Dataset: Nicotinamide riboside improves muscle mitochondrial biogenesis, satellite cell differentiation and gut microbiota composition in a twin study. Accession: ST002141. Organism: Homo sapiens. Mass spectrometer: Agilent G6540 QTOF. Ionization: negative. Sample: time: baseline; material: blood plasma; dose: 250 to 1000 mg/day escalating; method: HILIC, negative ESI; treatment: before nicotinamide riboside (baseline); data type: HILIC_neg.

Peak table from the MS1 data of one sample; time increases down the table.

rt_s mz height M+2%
349 280.986 1.1e3 -
349 368.990 9.9e2 -
349 400.994 9.8e2 -
349 717.008 9.4e2 -
349 558.994 9.1e2 -
350 458.998 1.1e3 -
350 448.995 1.0e3 -
350 434.991 9.7e2 -
350 941.013 9.3e2 -
351 500.994 1.2e3 -
351 292.987 1.1e3 -
351 514.999 1.0e3 -
351 430.992 1.3e3 -
351 180.989 1.3e3 -
351 490.995 1.1e3 -
351 444.991 1.0e3 -
352 519.001 1.1e3 -
352 492.991 9.6e2 -
352 665.004 9.2e2 -
353 376.990 1.2e3 -
353 350.992 1.2e3 -
353 466.996 1.0e3 -
353 569.002 9.3e2 -
353 418.995 1.2e3 -
353 530.996 1.0e3 -
353 705.002 9.1e2 -
354 494.989 1.1e3 -
354 669.012 9.9e2 -
354 392.989 1.0e3 -
355 546.999 1.1e3 -
355 250.996 9.6e2 -
356 370.994 1.1e3 -
356 402.995 1.1e3 -
356 400.993 1.0e3 -
356 346.995 9.8e2 -
356 637.002 9.7e2 -
356 677.002 9.6e2 -
356 470.991 9.6e2 -
356 186.039 1.4e3 -
356 394.987 1.2e3 -
